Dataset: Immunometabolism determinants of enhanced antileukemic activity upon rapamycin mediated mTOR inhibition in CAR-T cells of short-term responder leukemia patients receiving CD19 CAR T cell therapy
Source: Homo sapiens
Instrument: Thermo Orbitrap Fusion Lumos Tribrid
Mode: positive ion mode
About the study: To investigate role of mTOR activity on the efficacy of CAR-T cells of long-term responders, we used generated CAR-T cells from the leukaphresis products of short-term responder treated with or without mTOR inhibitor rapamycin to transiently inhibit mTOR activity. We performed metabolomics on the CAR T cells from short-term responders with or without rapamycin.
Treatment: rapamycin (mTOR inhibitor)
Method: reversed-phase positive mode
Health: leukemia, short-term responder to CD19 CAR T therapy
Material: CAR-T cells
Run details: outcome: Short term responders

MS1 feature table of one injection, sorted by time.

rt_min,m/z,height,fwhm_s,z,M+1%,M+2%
1.16,251.0364,6.8e5,4,-,-,-
1.16,435.0714,5.8e5,3,-,-,-
1.16,131.0339,5.1e5,3,-,-,-
1.16,560.0856,5.0e5,3,-,-,-
1.16,548.1550,4.8e5,4,-,-,-
1.16,348.0793,4.4e5,2,-,-,-
1.16,339.0209,4.2e5,4,-,-,-
1.16,186.0163,4.1e5,3,-,-,-
1.16,182.9852,3.8e5,5,-,-,-
1.16,139.5309,3.5e5,3,-,-,-
1.17,441.1759,1.7e6,2,-,-,-
1.17,192.0244,1.5e6,7,-,-,-
1.17,255.1010,1.3e6,3,-,-,-
1.17,113.9636,1.1e6,6,-,-,-
1.17,135.9453,1.0e6,5,-,-,-
1.17,326.0307,8.6e5,5,-,-,-
1.17,367.1391,8.5e5,3,-,-,-
1.17,124.9998,7.5e5,4,-,-,-
1.17,274.0356,7.1e5,4,-,-,-
1.17,471.1407,6.7e5,2,-,-,-
1.17,496.2086,6.7e5,2,-,-,-
1.17,140.0682,6.2e5,5,-,-,-
1.17,118.9426,5.9e5,5,-,-,-
1.17,292.0465,5.5e5,4,-,-,-
1.17,149.0575,5.2e5,3,-,-,-
1.17,224.9389,5.1e5,3,-,-,-
1.17,252.0537,3.9e5,3,-,-,-
1.17,493.1225,3.6e5,3,-,-,-
1.17,128.9508,3.2e5,6,-,-,-
1.17,178.2882,2.9e5,3,-,-,-
1.18,186.9563,1.1e6,5,-,-,-
1.18,170.0576,1.1e6,4,-,-,-
1.18,176.1030,9.2e5,4,-,-,-
1.18,400.0977,5.9e5,4,-,-,-
1.18,567.1590,4.1e5,2,-,-,-
1.18,128.0196,3.6e5,3,-,-,-
1.18,130.9664,3.4e5,3,-,-,-
1.18,167.9770,3.1e5,3,-,-,-
1.18,295.1140,3.0e5,5,-,-,-
1.19,272.0798,1.5e6,3,-,-,-
1.19,291.1189,1.0e6,4,-,-,-
1.19,238.9279,8.5e5,2,-,-,-
1.19,378.0688,8.4e5,2,-,-,-
1.19,326.0139,8.3e5,2,-,-,-
1.19,304.0323,7.4e5,2,-,-,-
1.19,137.1324,7.2e5,9,-,-,-
1.19,193.9300,6.7e5,3,-,-,-
1.19,259.1071,6.6e5,4,-,-,-
1.19,273.1082,6.1e5,4,-,-,-
1.19,166.0533,5.9e5,2,-,-,-
1.19,408.0338,5.3e5,2,-,-,-
1.19,506.9745,5.1e5,2,-,-,-
1.19,447.0676,4.8e5,4,-,-,-
1.19,184.9697,4.6e5,2,-,-,-
1.19,294.0620,3.8e5,3,-,-,-
1.19,172.9523,3.6e5,2,-,-,-
1.19,243.9067,3.0e5,2,-,-,-
1.19,177.9576,2.9e5,2,-,-,-
1.19,400.0507,1.6e6,2,-,-,-
1.19,332.0386,1.1e6,5,-,-,-
1.19,347.8492,7.9e5,3,-,-,-
1.19,290.0014,7.8e5,2,-,-,-
1.19,398.8395,7.0e5,3,-,-,-
1.19,215.9118,6.7e5,3,-,-,-
1.19,498.0275,6.1e5,2,-,-,-
1.19,520.0090,5.3e5,2,-,-,-
1.19,430.8615,5.2e5,4,-,-,-
1.19,289.9448,5.1e5,2,-,-,-
1.19,332.8848,5.1e5,2,-,-,-
1.19,414.8841,4.9e5,3,-,-,-
1.19,295.8782,4.5e5,3,-,-,-
1.19,387.9781,4.0e5,2,-,-,-
1.19,323.0115,3.9e5,2,-,-,-
1.19,596.0039,3.8e5,2,-,-,-
1.19,258.8881,3.7e5,2,-,-,-
1.19,290.8992,3.4e5,3,-,-,-
1.19,436.8313,3.3e5,3,-,-,-
1.20,240.9251,1.8e6,3,-,-,-
1.20,382.8655,1.3e6,8,-,-,-
1.20,445.8262,1.2e6,3,1,36,-
1.20,278.8808,1.1e6,2,-,-,-
1.20,338.9017,1.0e6,3,-,-,-
1.20,158.9220,8.5e5,3,-,-,-
1.20,164.9300,8.2e5,3,-,-,-
1.20,436.8787,7.7e5,4,-,-,-
1.20,218.9432,7.6e5,3,-,-,-
1.20,467.8080,7.2e5,5,1,45,-
1.20,100.9884,6.5e5,2,-,-,-
1.20,335.0738,5.1e5,6,-,-,-
1.20,261.0369,4.7e5,3,-,-,-
1.20,360.8837,4.5e5,2,-,-,-
1.20,458.8606,4.2e5,5,-,-,-
1.20,195.0029,4.2e5,9,-,-,-
1.20,534.8555,4.1e5,4,-,-,-
1.20,283.0190,3.9e5,5,-,-,-
1.20,256.8991,3.2e5,3,-,-,-
1.22,375.0954,3.9e5,34,-,-,-
1.23,173.0210,6.8e5,8,-,-,-
1.25,292.1029,1.6e6,6,-,-,-
1.25,294.1186,1.2e6,6,1,14,-
1.25,276.1078,5.8e5,5,1,14,-
1.25,282.1183,4.5e5,6,1,13,-
1.26,347.0940,5.5e5,6,-,-,-
1.27,427.0950,6.2e5,5,1,16,17
1.28,117.0739,1.6e6,4,1,9,-
1.28,276.1190,8.3e5,5,1,9,-
1.28,112.9998,3.1e5,10,-,-,-
1.28,139.0754,3.1e5,14,-,-,-
1.29,138.0525,2.9e5,4,-,-,-
1.30,354.1694,3.2e5,5,-,-,-
1.33,346.0410,1.1e6,6,1,10,-
1.33,137.1325,7.2e5,9,-,-,-
1.33,134.1175,6.3e5,2,1,8,-
1.33,112.0505,3.6e5,11,-,-,-
1.33,368.0230,2.9e5,6,-,-,-
1.34,120.9661,4.9e5,4,-,-,-
1.34,172.9564,3.0e5,13,-,-,-
1.35,365.1054,1.3e6,5,1,15,-
1.35,227.2191,3.7e5,36,-,-,-
1.35,252.1442,3.3e5,17,-,-,-
1.36,139.0753,3.0e5,5,-,-,-
1.37,113.9636,8.3e5,4,-,-,-
1.37,247.0578,4.2e5,10,-,-,-
1.38,118.9426,5.6e5,4,-,-,-
1.38,131.9298,5.5e5,15,-,-,-
1.39,123.0804,5.5e5,33,-,-,-
1.39,128.9507,4.6e5,3,-,-,-
1.39,141.0910,3.9e5,251,-,-,-
1.39,229.9069,3.4e5,11,-,-,-
1.39,153.0910,3.0e5,245,-,-,-
1.41,120.9661,4.8e5,6,-,-,-
1.41,128.0192,4.4e5,4,-,-,-
1.42,274.0922,4.5e5,6,-,-,-
1.42,175.1190,4.3e5,23,-,-,-
1.42,314.0849,3.3e5,5,-,-,-
1.43,162.0761,3.4e5,4,-,-,-
1.44,116.9662,1.2e6,6,-,-,-
1.44,196.9325,5.4e5,10,-,-,-
1.44,244.0928,2.9e5,4,-,-,-
1.44,210.9327,2.9e5,10,-,-,-
1.46,152.0567,1.4e6,4,1,5,-
1.46,242.5620,1.0e6,5,-,-,-
1.46,215.9117,5.7e5,10,-,-,-
1.46,484.1163,5.2e5,4,1,24,-
1.46,172.9523,3.9e5,12,-,-,-
1.46,126.1362,3.1e5,3,-,-,-
1.46,154.9417,2.9e5,10,-,-,-
1.47,118.9426,1.3e6,10,-,-,-
1.47,193.9300,7.6e5,10,-,-,-
1.47,137.1324,6.8e5,4,-,-,-
1.47,152.0473,5.8e5,19,-,-,-
1.47,107.9504,4.2e5,8,-,-,-
1.47,341.1011,2.9e5,5,-,-,-
1.48,113.9637,1.7e6,12,1,2,-
1.48,128.9507,7.5e5,15,-,-,-
1.48,238.9279,6.0e5,10,-,-,-
1.48,136.9532,3.6e5,19,-,-,-
1.48,139.0754,3.3e5,144,-,-,-
1.49,125.9864,8.2e5,10,-,-,-
1.49,146.0924,6.6e5,4,-,-,-
1.49,102.9702,4.8e5,21,-,-,-
1.50,128.0192,6.6e5,29,1,14,21
1.50,157.0107,5.3e5,4,-,-,-
1.51,135.9453,1.8e6,12,-,-,-
1.51,116.9661,1.3e6,4,-,-,-
1.51,137.1324,6.0e5,2,-,-,-
1.51,139.0497,4.7e5,2,-,-,-
1.51,160.1332,3.0e5,5,-,-,-
1.52,277.1030,1.2e6,4,1,14,-
1.53,191.0485,4.3e5,3,-,-,-
1.54,127.1332,1.0e6,2,-,-,-
1.55,403.1620,2.9e5,5,-,-,-
1.56,127.1333,1.6e6,3,-,-,-
1.56,429.3064,8.5e5,4,1,38,-
1.56,251.2657,7.6e5,5,-,-,-
1.56,414.3420,6.1e5,4,-,-,-
1.56,438.3223,4.1e5,4,-,-,-
1.56,387.1894,3.5e5,4,-,-,-
1.56,273.2477,3.3e5,4,-,-,-
1.56,278.0327,2.9e5,5,-,-,-
1.57,170.1004,5.7e5,5,-,-,-
1.58,226.0613,4.2e5,5,-,-,-
1.58,305.1851,3.9e5,4,-,-,-
1.58,243.0640,3.4e5,5,-,-,-
1.58,210.0889,3.1e5,5,-,-,-
1.59,126.1465,8.5e5,2,-,-,-
1.59,192.0325,3.1e5,6,-,-,-
1.60,130.0498,8.4e5,6,-,-,-
1.61,135.9453,1.7e6,4,-,-,-
1.61,450.1722,1.5e6,3,1,13,-
1.61,116.0706,5.0e5,10,-,-,-
1.62,357.0671,1.3e6,38,-,-,-
1.62,269.2486,5.5e5,189,-,-,-
1.62,224.0634,5.4e5,37,-,-,-
1.62,145.0496,4.3e5,10,-,-,-
1.63,694.0873,4.7e5,5,-,-,-
1.63,392.0342,4.3e5,6,-,-,-
1.63,436.9585,3.8e5,4,-,-,-
1.64,347.0254,1.7e6,5,1,26,-
1.64,163.9403,1.5e6,20,-,-,-
1.64,374.5257,1.3e6,4,2,47,-
1.64,672.1061,1.2e6,4,1,31,-
1.64,370.0290,9.3e5,4,2,30,-
1.64,1042.1949,8.8e5,4,1,41,-
1.64,717.1145,7.7e5,4,1,31,-
1.64,223.0312,7.1e5,4,-,-,-
1.64,214.0256,6.0e5,4,-,-,-
1.64,214.5077,5.9e5,4,-,-,-
1.64,401.9893,5.5e5,5,-,-,-
1.64,1019.1681,5.0e5,4,1,55,-
1.64,423.9603,5.0e5,5,-,-,-
1.64,498.9586,4.9e5,5,-,-,-
1.64,363.0126,4.1e5,4,2,72,-
1.64,649.0790,3.6e5,4,-,-,-
1.64,437.9662,3.4e5,5,-,-,-
1.64,149.6108,3.3e5,3,-,-,-
1.64,726.0241,3.0e5,4,-,-,-
1.64,167.0554,2.9e5,60,-,-,-
1.65,446.9873,1.5e6,4,1,14,-
1.65,116.9661,1.5e6,4,-,-,-
1.65,118.9426,1.4e6,6,-,-,-
1.65,245.2296,1.1e6,36,-,-,-
1.65,222.0120,8.3e5,4,2,20,-
1.65,428.0082,7.7e5,4,-,-,-
1.65,367.0438,6.2e5,4,-,-,-
1.65,586.1691,5.5e5,3,-,-,-
1.65,211.5228,5.4e5,4,-,-,-
1.65,749.0514,5.1e5,4,-,-,-
1.65,499.9661,4.3e5,5,-,-,-
1.65,215.0421,3.8e5,4,-,-,-
1.65,129.1274,3.3e5,204,-,-,-
1.65,404.0281,3.0e5,4,-,-,-
1.65,386.0267,2.9e5,4,-,-,-
1.67,174.1489,7.4e5,5,-,-,-
1.67,144.9611,4.0e5,19,-,-,-
1.67,632.1266,3.3e5,4,-,-,-
1.67,143.9590,3.2e5,11,-,-,-
1.67,358.0674,2.8e5,31,-,-,-
1.68,655.1535,9.1e5,3,-,-,-
1.68,711.1275,8.0e5,4,-,-,-
1.68,262.1286,7.5e5,4,-,-,-
1.68,291.0646,6.6e5,4,-,-,-
1.68,340.0808,5.2e5,4,-,-,-
1.68,338.1016,5.1e5,5,-,-,-
1.69,287.1832,1.6e6,4,-,-,-
1.69,170.0811,1.4e6,4,-,-,-
1.69,332.5618,1.3e6,4,2,25,-
1.69,310.1713,1.3e6,4,1,9,-
1.69,290.0806,1.2e6,5,-,-,-
1.69,269.1726,1.1e6,4,-,-,-
1.69,664.1159,9.7e5,4,1,25,-
1.69,242.1839,9.7e5,4,-,-,-
1.69,280.1391,8.7e5,5,-,-,-
1.69,233.0592,8.4e5,4,-,-,-
1.69,130.9664,6.0e5,22,-,-,-
1.69,307.0835,5.0e5,5,-,-,-
1.69,671.1487,4.9e5,4,-,-,-
1.69,162.0219,4.3e5,4,-,-,-
1.69,158.1176,4.3e5,4,-,-,-
1.69,169.0355,4.1e5,4,-,-,-
1.69,152.0706,4.0e5,4,-,-,-
1.69,247.1401,3.6e5,4,-,-,-
1.69,615.1743,3.6e5,4,-,-,-
1.69,190.9637,3.4e5,3,-,-,-
1.69,491.0135,3.3e5,3,-,-,-
1.69,138.0428,3.2e5,4,-,-,-
1.69,104.0528,3.0e5,4,-,-,-
1.69,164.9480,2.9e5,18,-,-,-
1.70,176.0554,1.0e6,4,-,-,-
1.70,170.9767,7.8e5,4,-,-,-
1.70,233.9823,7.2e5,3,-,-,-
1.70,163.1230,6.8e5,4,-,-,-
1.70,189.9559,5.8e5,4,-,-,-
1.70,230.9827,5.8e5,4,-,-,-
1.70,140.9871,5.4e5,4,-,-,-
1.70,174.9915,5.1e5,4,-,-,-
1.70,198.0373,4.8e5,5,-,-,-
1.70,207.9665,4.1e5,4,-,-,-
1.70,134.0448,3.6e5,6,-,-,-
1.70,158.0448,3.6e5,5,-,-,-
1.70,696.1155,3.3e5,3,-,-,-
1.70,159.0138,3.1e5,4,-,-,-
1.71,128.9507,1.3e6,4,-,-,-
1.71,159.0277,6.5e5,4,-,-,-
1.72,311.1271,7.7e5,5,-,-,-
1.73,139.0501,9.3e5,2,-,-,-
1.73,125.9863,7.7e5,18,-,-,-
1.73,386.0470,4.9e5,7,-,-,-
1.73,132.0365,4.1e5,2,-,-,-
1.74,340.0024,9.5e5,3,-,-,-
1.74,130.0239,3.5e5,2,-,-,-
1.76,139.0502,1.3e6,4,1,7,-
1.76,121.0396,1.2e6,5,-,-,-
1.76,303.9581,4.2e5,13,-,-,-
1.76,219.0975,4.2e5,5,-,-,-
1.76,348.9554,3.2e5,11,-,-,-
1.77,151.0539,1.6e6,3,-,-,-
1.77,114.0264,4.5e5,3,-,-,-
1.78,118.0862,1.4e6,3,-,-,-
1.78,265.0343,6.0e5,8,1,15,-
1.78,150.0477,5.3e5,6,-,-,-
1.78,159.0333,3.3e5,8,-,-,-
1.79,113.9637,1.8e6,3,-,-,-
1.79,160.0320,1.6e6,6,1,8,-
1.79,235.0154,1.4e6,6,1,7,8
1.79,140.0088,1.3e6,5,1,10,-
1.79,218.0352,1.2e6,6,-,-,-
1.79,133.0433,1.0e6,6,-,-,-
1.79,113.0202,9.0e5,4,-,-,-
1.79,417.0695,8.2e5,6,1,17,-
1.79,415.0804,7.9e5,6,1,31,-
1.79,142.0214,7.5e5,6,-,-,-
1.79,627.1098,7.0e5,5,1,16,-
1.79,147.5254,6.9e5,9,-,-,-
1.79,543.9996,5.2e5,6,-,-,-
1.79,208.0441,4.6e5,5,-,-,-
1.79,281.0118,4.5e5,11,-,-,-
1.79,295.0365,4.4e5,6,-,-,-
1.79,529.0348,4.3e5,6,-,-,-
1.79,545.0066,4.0e5,6,-,-,-
1.79,276.9971,3.4e5,8,-,-,-
1.79,459.0100,3.2e5,8,-,-,-
1.79,437.0753,3.1e5,8,-,-,-
1.80,314.0590,1.6e6,5,2,23,-
1.80,130.0245,1.1e6,6,-,-,-
1.80,431.0582,9.5e5,7,1,16,-
1.80,241.0234,8.1e5,11,-,-,-
1.80,449.0315,7.8e5,6,1,17,30
1.80,210.0609,6.9e5,6,-,-,-
1.80,213.0797,6.1e5,6,-,-,-
1.80,444.0277,6.0e5,6,1,42,-
1.80,129.0182,5.6e5,7,-,-,-
1.80,445.0164,5.3e5,5,-,-,-
1.80,205.9809,5.1e5,10,-,-,-
1.80,424.0151,5.1e5,6,1,17,-
1.80,112.0139,4.6e5,6,-,-,-
1.80,122.0964,3.6e5,51,-,-,-
1.80,535.0047,3.0e5,8,1,32,-
1.80,267.9814,2.9e5,10,-,-,-
1.81,441.9976,5.3e5,7,-,-,-
1.81,242.1173,4.2e5,6,-,-,-
1.82,215.0162,1.3e6,7,1,7,-
1.82,313.9871,3.2e5,10,-,-,-
1.82,443.0045,2.9e5,5,-,-,-
1.82,118.0862,1.3e6,11,-,-,-
1.82,194.1176,5.8e5,24,-,-,-
1.82,223.9916,5.3e5,10,-,-,-
1.84,140.9820,3.5e5,15,-,-,-
1.85,153.0407,3.9e5,5,-,-,-
1.85,312.1113,2.9e5,5,-,-,-
1.86,123.0804,6.5e5,43,-,-,-
1.88,470.1437,8.4e5,6,1,20,-
1.89,128.9507,7.3e5,5,-,-,-
1.91,290.1350,4.3e5,6,-,-,-
1.92,116.9662,7.5e5,8,-,-,-
1.93,137.1325,5.2e5,4,-,-,-
1.93,129.0522,4.0e5,5,-,-,-
1.94,235.0004,2.9e5,5,-,-,-
1.96,208.1543,1.2e6,5,1,10,-
1.96,274.0922,4.4e5,10,1,14,-
1.97,130.9663,5.8e5,3,-,-,-
1.99,136.0756,1.5e6,2,-,-,-
1.99,246.9775,5.3e5,6,-,-,-
1.99,335.0236,5.2e5,6,-,-,-
2.00,152.0319,1.4e6,5,1,6,-
2.00,259.0925,1.4e6,4,1,10,-
2.00,227.9984,5.7e5,7,1,13,16
2.00,274.9723,4.8e5,6,-,-,-
2.00,119.0491,4.4e5,2,-,-,-
2.00,367.0251,3.0e5,4,-,-,-
2.01,229.9748,8.4e5,5,-,-,-
2.02,128.9508,9.8e5,4,-,-,-
2.03,123.0441,9.5e5,5,1,15,-
2.03,147.0441,5.7e5,5,1,14,-
2.05,128.0193,5.2e5,10,-,-,-
2.09,613.1589,1.6e6,7,1,27,11
2.09,128.9507,1.1e6,7,-,-,-
2.09,308.0821,1.0e6,8,2,33,-
2.09,484.1166,2.9e5,7,1,18,-
2.10,137.9869,5.6e5,25,-,-,-
2.10,138.9860,4.8e5,39,-,-,-
2.10,140.9821,4.1e5,19,-,-,-
2.11,118.0862,1.5e6,23,-,-,-
2.11,125.9862,8.6e5,19,-,-,-
2.11,608.0888,8.0e5,21,-,-,-
2.11,236.9388,5.9e5,17,-,-,-
2.11,151.0353,4.8e5,29,1,12,-
2.11,110.0087,4.5e5,50,-,-,-
2.11,630.0702,3.4e5,20,-,-,-
2.12,130.9664,7.3e5,6,-,-,-
2.12,128.0192,5.5e5,2,1,13,-
2.13,116.9662,8.7e5,16,-,-,-
2.13,344.1339,5.5e5,12,1,27,-
2.13,135.9453,4.4e5,26,-,-,-
2.13,190.9931,3.3e5,27,-,-,-
2.13,130.0079,2.9e5,40,-,-,-
2.14,405.0096,4.6e5,26,-,-,-
2.15,144.9822,2.9e5,76,-,-,-
2.16,130.9664,6.7e5,4,-,-,-
2.19,128.9507,1.0e6,6,-,-,-
